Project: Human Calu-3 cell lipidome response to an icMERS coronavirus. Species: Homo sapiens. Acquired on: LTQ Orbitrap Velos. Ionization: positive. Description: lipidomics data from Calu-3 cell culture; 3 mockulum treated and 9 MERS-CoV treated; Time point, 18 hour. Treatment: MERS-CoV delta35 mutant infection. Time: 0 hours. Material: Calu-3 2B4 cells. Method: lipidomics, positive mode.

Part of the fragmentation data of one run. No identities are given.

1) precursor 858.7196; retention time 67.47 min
strong (>30%): 183.988 717.771
medium (5-30%): 184.977 840.919
weak (<5%): 185.971 799.791 840.116

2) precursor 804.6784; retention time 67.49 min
strong (>30%): 183.966 605.549
medium (5-30%): 786.792 804.685
weak (<5%): 184.961 619.619 663.506 745.575 768.999 785.835 787.681

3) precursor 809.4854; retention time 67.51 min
strong (>30%): 417.473 435.430
medium (5-30%): 339.997 792.406

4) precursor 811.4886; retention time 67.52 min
strong (>30%): 417.429 418.468 419.448 435.478 436.449 437.470
medium (5-30%): 339.973 341.068 342.075 434.463 627.701 751.549 752.563 792.962 793.789 794.582
weak (<5%): 184.047 251.186 320.387 321.371 628.714 753.638 767.639 768.651 791.929

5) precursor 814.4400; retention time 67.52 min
strong (>30%): 184.073 339.288 814.443
medium (5-30%): 185.077 395.349 423.382 451.413 476.386
weak (<5%): 95.085 97.101 109.101 125.000 135.115 207.998 265.253 341.306 367.316 378.405 392.290 425.399

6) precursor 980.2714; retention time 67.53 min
strong (>30%): 149.045 221.084 225.042 281.050 299.061 341.017 355.069 359.028 415.036
medium (5-30%): 147.065 207.032 239.095 266.998 285.009 295.104 326.965 344.976 400.983 429.088 475.002
weak (<5%): 167.055 209.012 324.986 418.993 460.949 503.107

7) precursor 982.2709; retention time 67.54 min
strong (>30%): 147.065 149.044 221.084 225.042 281.050 282.051 285.009 299.061 341.017 343.015 355.068 359.027
medium (5-30%): 167.056 207.032 209.012 222.085 223.079 226.043 239.094 266.998 267.998 283.047 300.061 301.058 324.983 326.964 328.962 342.017 344.975 356.070 357.066 360.026 361.027 400.983 402.987 417.035

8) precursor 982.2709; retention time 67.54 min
strong (>30%): 281.021 282.021 283.021 340.997 355.051 429.084 430.081 431.165 503.111 504.143 505.117
medium (5-30%): 221.099 248.949 250.969 265.042 266.903 269.026 299.008 301.028 325.000 327.072 342.065 343.000 356.055 357.087 359.014 415.119 417.140 965.112
weak (<5%): 222.060 285.021 295.094 325.977 361.052 416.159 963.800

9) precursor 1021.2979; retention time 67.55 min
strong (>30%): 1003.006 1003.895
medium (5-30%): 285.167 461.344 518.695 537.247 576.403 601.496 614.597 631.566 639.390 659.652 663.848 764.625 775.468 793.422 827.516 834.426 840.287 876.412 878.865 879.987 890.853 902.800 918.993 932.736 934.733 936.446 960.957 961.718 962.667 977.865 985.119 985.755 991.175 994.140

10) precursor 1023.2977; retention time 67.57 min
strong (>30%): 841.395 853.835 964.266 1005.177 1006.104
medium (5-30%): 281.835 407.219 446.382 479.373 521.944 543.616 589.637 594.305 603.646 614.812 621.599 629.710 643.496 737.635 780.460 805.383 843.167 882.952 895.977 905.969 911.063 938.749 941.825 950.096 965.055 966.018 979.089 979.922 987.218 988.084 1013.972

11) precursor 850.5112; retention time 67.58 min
strong (>30%): 146.981 184.073 791.590
medium (5-30%): 274.967 399.995 400.995 645.616 667.597 674.947
weak (<5%): 95.085 97.100 109.101 124.999 268.163 316.902 398.996 576.509 701.121 764.852

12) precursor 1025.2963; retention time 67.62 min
strong (>30%): 1007.212 1008.234
medium (5-30%): 463.287 577.618 590.799 741.780 816.438 839.910 853.764 879.914 905.890 922.968 924.802 938.197 940.652 943.932 962.369 963.141 964.013 965.071 966.036 967.805 981.407 982.229 988.886 989.868 1006.400
weak (<5%): 305.020 388.250 809.094 878.856 891.860 894.691 952.311 968.505 979.127
